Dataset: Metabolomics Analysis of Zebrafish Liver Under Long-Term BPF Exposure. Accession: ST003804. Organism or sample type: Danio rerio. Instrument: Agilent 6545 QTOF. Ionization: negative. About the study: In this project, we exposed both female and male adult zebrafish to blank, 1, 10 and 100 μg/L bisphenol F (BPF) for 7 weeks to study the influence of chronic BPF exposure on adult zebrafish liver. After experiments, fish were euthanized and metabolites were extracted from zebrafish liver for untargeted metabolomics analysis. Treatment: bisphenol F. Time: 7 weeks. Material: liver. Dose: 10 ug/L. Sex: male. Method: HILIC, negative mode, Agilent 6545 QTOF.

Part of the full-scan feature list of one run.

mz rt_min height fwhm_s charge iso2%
269.2 0.99 7.0e2 8 - -
241.1 0.99 5.1e2 13 - -
277.2 0.99 4.0e2 6 - -
712.3 0.99 3.5e2 8 - -
293.2 1.01 1.1e5 7 1 1
429.4 1.01 4.9e3 5 1 -
515.3 1.01 3.4e3 7 1 -
269.1 1.01 2.3e3 8 1 14
199.2 1.01 1.7e3 7 - -
270.2 1.01 7.4e2 6 - -
312.3 1.01 6.5e2 8 - -
790.5 1.02 4.9e3 7 1 20
764.5 1.02 1.5e3 7 - -
236.1 1.02 1.2e3 8 - -
788.5 1.02 6.9e2 8 - -
87.0 1.02 5.4e2 24 - -
336.3 1.04 7.5e3 7 1 -
248.1 1.04 2.6e3 10 1 -
766.5 1.04 2.1e3 7 1 -
697.3 1.04 1.8e3 8 1 -
762.5 1.04 1.5e3 9 1 -
123.9 1.04 9.6e2 10 - -
267.2 1.04 8.8e2 7 - -
239.1 1.04 8.1e2 10 - -
746.5 1.04 7.7e2 8 1 -
221.2 1.04 6.4e2 9 - -
497.2 1.04 3.5e2 8 - -
740.3 1.04 3.5e2 10 - -
248.6 1.06 9.2e2 10 - -
205.2 1.06 6.8e2 7 - -
253.1 1.06 5.8e2 9 - -
878.6 1.06 5.6e2 10 1 -
125.9 1.06 5.4e2 15 - -
101.0 1.06 4.8e2 18 - -
183.0 1.06 3.8e2 50 - -
738.5 1.06 3.7e2 5 - -
894.6 1.07 3.7e3 8 1 18
938.6 1.07 3.3e3 9 1 26
892.6 1.07 1.7e3 9 1 -
912.5 1.07 4.3e2 6 1 -
922.6 1.07 3.2e2 4 - -
876.6 1.07 3.1e2 6 - -
866.6 1.09 1.3e4 9 1 17
157.1 1.09 9.8e3 6 1 -
171.1 1.09 3.1e3 8 1 -
852.6 1.09 1.9e3 10 1 20
850.6 1.09 1.7e3 10 1 -
840.5 1.09 8.9e2 9 1 -
846.6 1.09 5.3e2 9 - -
882.6 1.09 5.1e2 12 - -
890.6 1.09 4.8e2 8 - -
834.6 1.09 4.7e2 7 - -
836.6 1.09 3.7e2 6 - -
914.6 1.09 3.6e2 5 - -
960.6 1.09 3.4e2 7 - -
768.4 1.09 3.4e2 8 - -
820.6 1.11 2.8e3 9 1 15
880.6 1.11 1.1e3 8 - -
804.6 1.11 8.9e2 10 1 -
848.6 1.11 8.4e2 11 1 -
818.6 1.11 8.2e2 8 1 -
806.6 1.11 7.9e2 10 - -
842.6 1.11 6.7e2 9 1 -
864.5 1.11 3.8e2 7 - -
381.2 1.11 3.8e2 10 - -
844.6 1.11 2.9e2 4 - -
165.0 1.12 9.8e2 6 - -
289.1 1.12 4.2e2 6 - -
531.3 1.14 2.2e4 7 1 6
143.1 1.16 2.3e3 6 - -
873.7 1.16 5.5e2 9 - -
230.2 1.16 5.1e2 6 - -
113.0 1.17 3.7e3 7 - -
69.0 1.17 5.4e2 6 - -
129.1 1.17 4.3e2 18 - -
238.1 1.17 4.2e2 16 - -
150.0 1.17 3.4e2 11 - -
498.3 1.19 3.5e2 5 - -
763.6 1.21 6.7e3 7 1 15
129.1 1.21 9.6e2 5 - -
333.1 1.21 6.4e2 4 - -
747.6 1.21 5.2e2 6 - -
136.0 1.22 3.0e2 12 - -
214.0 1.24 1.2e3 12 - -
242.1 1.24 9.5e2 6 - -
352.3 1.24 5.2e2 36 - -
288.3 1.24 4.2e2 4 - -
480.3 1.26 1.1e3 4 - -
524.3 1.26 8.2e2 4 - -
628.3 1.26 5.5e2 4 - -
115.1 1.27 2.2e3 5 - -
581.2 1.27 2.1e3 4 - -
237.1 1.27 1.4e3 17 - -
213.1 1.27 1.0e3 5 - -
87.0 1.27 5.6e2 10 - -
91.0 1.29 1.5e4 44 1 3
103.0 1.29 4.1e3 5 - -
134.0 1.29 2.2e3 3 - -
101.1 1.29 1.1e3 4 - -
75.0 1.29 7.8e2 43 - -
